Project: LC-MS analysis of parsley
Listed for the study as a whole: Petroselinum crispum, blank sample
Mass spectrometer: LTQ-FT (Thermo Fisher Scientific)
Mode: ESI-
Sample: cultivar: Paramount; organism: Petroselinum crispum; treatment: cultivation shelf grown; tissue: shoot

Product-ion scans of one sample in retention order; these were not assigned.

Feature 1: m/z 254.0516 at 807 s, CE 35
m/z = 190.994
rel_int = 100

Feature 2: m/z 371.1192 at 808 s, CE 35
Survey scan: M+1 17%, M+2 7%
m/z = 339.232,197.110,295.027,174.938,321.359,283.082,244.958,119.004
rel_int = 100,34,21,20,11,10,9,5

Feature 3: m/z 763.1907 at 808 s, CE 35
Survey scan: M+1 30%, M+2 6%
m/z = 534.417,259.258,532.233,287.038,571.178,421.149,394.049,558.420,533.335,545.897
rel_int = 100,80,56,49,35,29,20,15,14,9

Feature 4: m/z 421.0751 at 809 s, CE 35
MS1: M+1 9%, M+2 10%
m/z = 191.022
rel_int = 100

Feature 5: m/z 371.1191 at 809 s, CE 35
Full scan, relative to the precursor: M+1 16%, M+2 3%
m/z = 339.232,129.100,272.079,353.299,321.051,328.345,181.139,257.179,113.091,311.370,224.180,287.251,146.943,130.990
rel_int = 100,59,48,43,42,41,40,31,25,21,20,16,12,10

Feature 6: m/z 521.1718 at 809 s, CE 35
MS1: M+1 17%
m/z = 310.986,157.021
rel_int = 100,25

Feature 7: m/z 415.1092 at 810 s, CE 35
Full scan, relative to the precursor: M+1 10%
m/z = 243.026,223.136,355.107,169.172,187.011
rel_int = 100,75,63,53,34

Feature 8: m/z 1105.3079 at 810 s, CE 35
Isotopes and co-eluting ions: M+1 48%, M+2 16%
m/z = 1086.135,976.019,744.008,749.222,820.513
rel_int = 100,30,28,23,4

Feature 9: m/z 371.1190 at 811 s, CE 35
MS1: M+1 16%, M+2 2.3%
m/z = 293.007,163.056,130.926,339.253,113.038,341.089,197.025,353.177,328.329,153.104,314.953
rel_int = 100,92,69,67,48,45,34,20,18,17,15

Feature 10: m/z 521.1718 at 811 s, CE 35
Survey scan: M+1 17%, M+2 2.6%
m/z = 179.057,419.762,503.222
rel_int = 100,26,10

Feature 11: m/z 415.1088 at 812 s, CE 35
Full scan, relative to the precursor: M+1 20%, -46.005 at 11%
m/z = 191.018,265.291,396.826,285.877,253.036,215.081,282.947,371.159,381.063,241.149
rel_int = 100,47,44,25,24,19,18,17,15,8

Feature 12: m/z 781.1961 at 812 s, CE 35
m/z = 439.077,735.215,551.057,678.212,573.134,733.920,614.798
rel_int = 100,43,23,16,10,9,7

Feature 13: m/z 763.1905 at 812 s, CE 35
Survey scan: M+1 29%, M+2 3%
m/z = 556.205,549.025,532.986,286.064,746.350
rel_int = 100,72,65,28,24

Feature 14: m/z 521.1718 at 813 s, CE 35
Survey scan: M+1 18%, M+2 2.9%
m/z = 179.070,477.180,471.292,291.059,341.399
rel_int = 100,16,10,10,8

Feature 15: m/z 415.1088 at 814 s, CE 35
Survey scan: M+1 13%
m/z = 191.165,195.160,397.062,352.295,325.055
rel_int = 100,83,68,55,41

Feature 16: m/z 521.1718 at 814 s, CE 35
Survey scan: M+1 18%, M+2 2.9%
m/z = 421.065,361.789,289.111,258.032,329.996
rel_int = 100,29,19,19,18

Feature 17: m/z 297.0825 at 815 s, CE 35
m/z = 180.821,233.385,192.044,182.863
rel_int = 100,97,52,37

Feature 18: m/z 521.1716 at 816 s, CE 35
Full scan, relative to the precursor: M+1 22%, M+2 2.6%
m/z = 342.399,186.166,408.157,394.182,421.148,487.501
rel_int = 100,46,35,28,24,23

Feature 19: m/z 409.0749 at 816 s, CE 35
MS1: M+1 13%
m/z = 179.063,191.097,161.049
rel_int = 100,60,5

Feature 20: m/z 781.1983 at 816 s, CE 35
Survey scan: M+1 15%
m/z = 439.052,591.238,733.995,597.218,437.993,276.094,675.061,683.607,589.474,421.508
rel_int = 100,56,54,48,44,41,38,33,32,28

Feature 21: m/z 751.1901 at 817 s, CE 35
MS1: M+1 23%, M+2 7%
m/z = 409.129,733.117,559.240,658.748,461.135,503.246,307.922,585.967,661.211
rel_int = 100,85,61,28,21,19,10,7,4

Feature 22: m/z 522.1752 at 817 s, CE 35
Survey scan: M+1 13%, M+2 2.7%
m/z = 421.339,386.078,393.067,345.221,408.281,326.108,292.160,294.118,180.086
rel_int = 100,46,42,41,39,31,29,26,21

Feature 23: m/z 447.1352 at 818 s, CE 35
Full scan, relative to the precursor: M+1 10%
m/z = 429.432
rel_int = 100

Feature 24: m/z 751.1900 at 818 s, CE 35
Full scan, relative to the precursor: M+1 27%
m/z = 559.160,244.761,409.145,571.617,515.421,605.256,561.494,569.362,557.305,688.029
rel_int = 100,20,18,15,9,6,6,6,4,3

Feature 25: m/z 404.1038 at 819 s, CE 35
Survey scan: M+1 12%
m/z = 327.311,386.470
rel_int = 100,62

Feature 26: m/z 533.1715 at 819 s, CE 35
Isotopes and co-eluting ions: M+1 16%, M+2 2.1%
m/z = 191.001
rel_int = 100

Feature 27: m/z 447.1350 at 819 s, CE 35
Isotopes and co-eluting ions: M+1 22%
m/z = 357.354,384.398,299.229,273.179
rel_int = 100,62,43,28

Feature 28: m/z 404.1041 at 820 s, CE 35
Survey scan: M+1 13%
m/z = 190.972,387.024,231.158,316.301,273.104
rel_int = 100,53,52,33,25

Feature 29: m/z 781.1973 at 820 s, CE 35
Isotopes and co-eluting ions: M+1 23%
m/z = 659.136,762.888,439.289,421.224,438.499,587.617,631.013,551.404,550.215,527.176,455.150,648.037,359.446,423.256
rel_int = 100,69,68,44,34,33,31,28,20,19,19,19,18,13

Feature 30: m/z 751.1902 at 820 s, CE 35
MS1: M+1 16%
m/z = 559.116,733.149,707.622,407.994,411.326,561.141,408.826,557.829,335.157,422.111,571.124,319.056
rel_int = 100,70,43,41,39,33,24,21,19,12,11,5

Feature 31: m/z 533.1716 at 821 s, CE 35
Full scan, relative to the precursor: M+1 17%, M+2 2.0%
m/z = 191.017
rel_int = 100

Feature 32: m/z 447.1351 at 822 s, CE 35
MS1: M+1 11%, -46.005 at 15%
m/z = 341.112,243.223,259.022,241.957,356.337,415.404,149.005,344.301,427.977
rel_int = 100,49,48,47,32,29,29,22,16

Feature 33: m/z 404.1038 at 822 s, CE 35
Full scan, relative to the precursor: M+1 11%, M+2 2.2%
m/z = 172.811,373.143,368.084,249.179,316.013
rel_int = 100,41,31,23,17

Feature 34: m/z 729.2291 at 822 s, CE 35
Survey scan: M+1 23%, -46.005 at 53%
m/z = 499.125,421.222,623.140,628.201,585.466,639.478,541.032,537.181,483.739,385.196,539.401,599.115
rel_int = 100,86,75,69,67,51,40,38,33,19,18,14

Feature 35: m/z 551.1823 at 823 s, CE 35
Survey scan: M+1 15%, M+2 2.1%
m/z = 209.088,445.351
rel_int = 100,3

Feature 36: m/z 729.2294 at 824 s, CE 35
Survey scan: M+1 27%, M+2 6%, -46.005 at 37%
m/z = 541.026,666.215,568.344,499.240,398.160,548.732,422.356,665.146
rel_int = 100,47,38,26,23,22,16,16

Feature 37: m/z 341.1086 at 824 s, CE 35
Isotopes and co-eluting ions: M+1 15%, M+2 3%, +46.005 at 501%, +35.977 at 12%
m/z = 178.944,237.160,143.043,118.998,113.013,160.891,191.064,261.152,323.073,148.981,130.874,100.967
rel_int = 100,36,23,21,18,17,15,13,12,11,7,3

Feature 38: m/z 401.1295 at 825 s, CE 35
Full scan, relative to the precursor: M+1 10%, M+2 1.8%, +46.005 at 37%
m/z = 381.434,299.067,336.990,193.032
rel_int = 100,98,64,33

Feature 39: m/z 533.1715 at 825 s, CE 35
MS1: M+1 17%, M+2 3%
m/z = 190.962,191.984,324.329,275.140
rel_int = 100,45,9,7

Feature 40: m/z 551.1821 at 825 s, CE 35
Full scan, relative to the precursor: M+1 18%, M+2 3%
m/z = 209.038,210.123
rel_int = 100,72

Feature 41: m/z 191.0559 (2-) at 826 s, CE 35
m/z = 126.979,173.058,84.888,92.963,110.962,86.974,171.072,109.002,154.993,70.842,98.954,152.954
rel_int = 100,79,77,45,38,27,22,17,10,7,6,5

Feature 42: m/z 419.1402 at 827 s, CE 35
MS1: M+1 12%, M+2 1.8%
m/z = 209.106,401.179
rel_int = 100,3

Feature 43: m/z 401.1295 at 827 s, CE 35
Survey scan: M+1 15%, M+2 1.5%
m/z = 209.128,382.983,159.092,190.865
rel_int = 100,7,4,3

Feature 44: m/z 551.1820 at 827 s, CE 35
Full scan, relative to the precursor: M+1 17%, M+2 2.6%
m/z = 209.062
rel_int = 100

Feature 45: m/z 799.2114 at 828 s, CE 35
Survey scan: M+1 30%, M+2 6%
m/z = 457.044,589.481,549.392,303.001
rel_int = 100,10,5,4

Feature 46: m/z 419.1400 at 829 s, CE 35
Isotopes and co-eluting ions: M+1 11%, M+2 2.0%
m/z = 209.038,360.927
rel_int = 100,5

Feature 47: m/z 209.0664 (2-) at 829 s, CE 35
m/z = 128.953,158.948,110.935,86.849,84.904,140.903,98.872,114.958
rel_int = 100,58,16,14,11,10,8,4

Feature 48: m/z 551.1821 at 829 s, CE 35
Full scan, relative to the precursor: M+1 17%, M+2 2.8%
m/z = 209.050,210.197
rel_int = 100,5

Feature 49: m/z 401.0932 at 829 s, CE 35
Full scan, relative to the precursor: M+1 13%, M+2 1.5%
m/z = 383.125,340.804,357.395,292.993
rel_int = 100,55,45,16

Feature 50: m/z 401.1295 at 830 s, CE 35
m/z = 209.045,357.468,299.026,383.311
rel_int = 100,28,15,6

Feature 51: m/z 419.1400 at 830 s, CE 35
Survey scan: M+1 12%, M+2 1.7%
m/z = 209.017,400.923
rel_int = 100,7

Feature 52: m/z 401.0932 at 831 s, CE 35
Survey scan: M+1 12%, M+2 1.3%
m/z = 208.985,382.700,341.178,354.972,342.221,268.055,128.883
rel_int = 100,19,14,8,6,6,6

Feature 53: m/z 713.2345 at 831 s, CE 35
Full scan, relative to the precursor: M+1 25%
m/z = 209.074,503.238,337.198
rel_int = 100,48,5

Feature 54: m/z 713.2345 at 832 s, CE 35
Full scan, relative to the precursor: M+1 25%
m/z = 684.523,657.176,556.061,346.261,360.129
rel_int = 100,45,23,20,19

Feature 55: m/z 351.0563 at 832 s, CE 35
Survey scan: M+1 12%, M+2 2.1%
m/z = 174.967,235.041,133.140,333.159
rel_int = 100,9,7,4

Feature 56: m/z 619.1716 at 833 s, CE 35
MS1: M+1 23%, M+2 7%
m/z = 587.250,429.214,543.228,471.253,601.282,525.288,411.217,569.278,453.204,575.410
rel_int = 100,89,61,34,30,10,7,6,5,4

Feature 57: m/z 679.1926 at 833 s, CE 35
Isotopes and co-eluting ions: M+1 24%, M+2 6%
m/z = 635.071,661.431,273.167,296.282
rel_int = 100,43,37,37

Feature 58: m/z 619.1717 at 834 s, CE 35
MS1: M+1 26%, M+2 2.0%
m/z = 429.304,587.223,543.345,471.280,601.329,525.206,411.227,453.217,575.401,569.248
rel_int = 100,96,56,34,25,7,7,4,4,4

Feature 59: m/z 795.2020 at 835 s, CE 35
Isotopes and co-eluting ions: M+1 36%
m/z = 453.318,735.307,302.795,733.618,763.226,675.361,751.387,719.520,360.074,291.055,647.816,321.034,777.271,625.444
rel_int = 100,92,67,49,40,36,34,25,25,24,23,21,21,21

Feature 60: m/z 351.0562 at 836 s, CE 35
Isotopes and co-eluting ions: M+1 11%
m/z = 174.956
rel_int = 100

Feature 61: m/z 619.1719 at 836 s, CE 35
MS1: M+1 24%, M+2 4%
m/z = 587.201,429.227,543.325,471.226,601.251,525.312,453.319,411.219,575.358,569.232
rel_int = 100,100,58,37,31,9,7,7,5,5

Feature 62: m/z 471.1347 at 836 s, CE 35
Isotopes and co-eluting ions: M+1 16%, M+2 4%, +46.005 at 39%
m/z = 174.992,295.236,411.287,337.418,249.189,453.275,393.225,323.082,372.967
rel_int = 100,44,20,14,9,6,5,4,4

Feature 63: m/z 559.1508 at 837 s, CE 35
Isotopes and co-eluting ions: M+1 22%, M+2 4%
m/z = 383.159,225.116,440.829,516.092,443.415,347.328,261.288,515.122,346.261,411.442,306.088,247.128,469.012,344.100
rel_int = 100,49,48,46,42,40,31,30,27,26,24,21,17,14

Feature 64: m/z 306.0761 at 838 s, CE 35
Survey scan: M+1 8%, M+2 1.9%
m/z = 272.164,254.088,288.142,159.938,179.019,142.989,177.043,127.926,210.201
rel_int = 100,95,69,11,10,9,9,9,6

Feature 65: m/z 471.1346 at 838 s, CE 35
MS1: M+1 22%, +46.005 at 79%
m/z = 295.045,175.100,321.164,439.297,411.126,339.344,341.283,453.178,454.207,342.284,389.208,248.979,257.156,382.918
rel_int = 100,98,22,19,17,17,16,13,13,12,12,9,8,7

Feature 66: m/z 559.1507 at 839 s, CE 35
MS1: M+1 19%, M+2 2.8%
m/z = 497.211,427.403,507.430,247.267,249.237,383.461,380.347,365.410
rel_int = 100,97,42,36,30,22,20,20

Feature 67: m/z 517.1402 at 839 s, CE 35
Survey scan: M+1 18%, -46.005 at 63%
m/z = 369.789,457.148,499.128,358.835,309.058,302.838,385.269
rel_int = 100,50,36,32,22,19,12

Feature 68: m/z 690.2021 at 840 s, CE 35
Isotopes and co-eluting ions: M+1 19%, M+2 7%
m/z = 671.372,574.333,556.353,656.324,672.491,626.252,539.222,509.951,361.093,217.241,646.744,502.193,567.144,312.118
rel_int = 100,51,46,38,34,31,26,18,17,15,11,10,10,9

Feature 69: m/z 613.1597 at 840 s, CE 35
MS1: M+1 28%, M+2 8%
m/z = 306.089,307.071,272.107,437.146,308.188,340.129,338.164,483.404,273.139,339.120,305.359,595.263,484.292,304.245
rel_int = 100,62,51,43,40,32,31,28,26,24,21,21,19,19

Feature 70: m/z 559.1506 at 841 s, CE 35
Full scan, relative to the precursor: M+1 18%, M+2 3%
m/z = 383.315,528.285,469.247,217.958,347.070,531.225,524.126,523.088,349.253,540.982,540.299,346.340
rel_int = 100,52,48,36,33,33,28,28,22,16,12,9

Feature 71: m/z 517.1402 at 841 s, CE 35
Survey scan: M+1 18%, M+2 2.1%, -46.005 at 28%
m/z = 411.296,471.425,455.118,499.117,267.970,301.198,483.384
rel_int = 100,71,69,38,35,17,14

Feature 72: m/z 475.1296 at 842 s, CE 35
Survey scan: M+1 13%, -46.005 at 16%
m/z = 457.324,299.099,456.262,429.152,377.269,337.262,439.381,132.999,395.073,354.096,412.136,339.053,431.196,413.057
rel_int = 100,56,39,33,27,26,26,26,19,18,17,17,17,17

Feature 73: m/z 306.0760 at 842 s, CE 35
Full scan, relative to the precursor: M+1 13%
m/z = 272.210,254.060,288.094,179.076,160.017,143.051,127.965,177.072,210.145,133.022
rel_int = 100,96,69,10,10,10,9,8,7,3

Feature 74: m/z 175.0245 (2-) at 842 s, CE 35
m/z = 114.979,70.964,113.030,84.976,130.951,100.995
rel_int = 100,7,7,4,3,3

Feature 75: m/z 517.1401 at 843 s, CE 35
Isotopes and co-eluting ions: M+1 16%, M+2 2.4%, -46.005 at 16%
m/z = 455.373,499.307,383.281,419.382,403.311,457.869,327.981,305.906,307.061,430.523,370.172,174.803,397.372
rel_int = 100,98,39,37,36,32,24,24,22,19,17,16,15

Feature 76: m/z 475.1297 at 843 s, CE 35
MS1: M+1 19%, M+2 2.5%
m/z = 457.268,299.176,337.242,133.073,456.289,385.289,341.197,430.323,301.155,175.022,359.155,306.256,339.349,327.164
rel_int = 100,58,45,43,36,30,26,25,25,14,14,14,13,11

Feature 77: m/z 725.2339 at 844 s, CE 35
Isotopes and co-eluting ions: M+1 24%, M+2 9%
m/z = 383.272
rel_int = 100

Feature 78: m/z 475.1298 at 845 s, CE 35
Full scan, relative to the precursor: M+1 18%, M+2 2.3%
m/z = 133.009,299.126,352.426,209.082,303.086,386.299,457.404,233.104,337.230,175.105,388.311,339.199,342.403,415.245
rel_int = 100,54,53,53,41,40,40,38,31,30,26,23,20,19

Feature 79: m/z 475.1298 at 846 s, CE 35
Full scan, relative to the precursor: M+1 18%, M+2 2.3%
m/z = 389.204,412.182,273.115,325.264
rel_int = 100,4,3,3

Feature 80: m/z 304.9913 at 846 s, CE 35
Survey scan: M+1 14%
m/z = 132.918,114.960
rel_int = 100,8

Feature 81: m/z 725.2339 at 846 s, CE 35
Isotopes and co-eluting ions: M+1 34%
m/z = 383.203
rel_int = 100

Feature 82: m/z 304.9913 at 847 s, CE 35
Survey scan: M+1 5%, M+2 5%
m/z = 132.904,114.914
rel_int = 100,8

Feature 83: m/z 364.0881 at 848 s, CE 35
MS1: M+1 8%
m/z = 187.985,175.056,304.092
rel_int = 100,43,4

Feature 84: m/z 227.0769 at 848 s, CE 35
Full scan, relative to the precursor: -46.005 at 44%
m/z = 181.010
rel_int = 100

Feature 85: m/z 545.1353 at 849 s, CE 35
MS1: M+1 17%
m/z = 527.378,501.232,368.781,464.108,420.308,417.200,318.086,403.914,203.041,439.222,403.313,380.192,359.969,498.959
rel_int = 100,59,40,39,36,29,28,26,24,21,12,12,10,10

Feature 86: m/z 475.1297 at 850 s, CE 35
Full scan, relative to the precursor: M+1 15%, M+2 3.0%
m/z = 389.240,325.255,291.154,133.929,412.209
rel_int = 100,5,5,3,3

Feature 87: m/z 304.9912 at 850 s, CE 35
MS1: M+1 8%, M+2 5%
m/z = 132.996,115.002
rel_int = 100,8

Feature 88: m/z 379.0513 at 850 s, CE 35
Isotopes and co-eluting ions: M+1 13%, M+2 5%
m/z = 203.041,341.212,133.031,319.138,343.094,361.150
rel_int = 100,19,10,9,5,4

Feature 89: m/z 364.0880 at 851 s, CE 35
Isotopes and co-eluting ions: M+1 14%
m/z = 188.058,175.054,304.090,345.998
rel_int = 100,48,11,8

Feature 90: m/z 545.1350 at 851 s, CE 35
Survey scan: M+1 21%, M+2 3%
m/z = 203.007,470.959,447.185,294.848,527.246,263.079,341.270,339.040,501.042
rel_int = 100,27,18,15,13,10,8,4,4

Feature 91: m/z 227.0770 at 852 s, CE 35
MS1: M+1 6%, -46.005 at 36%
m/z = 181.091
rel_int = 100
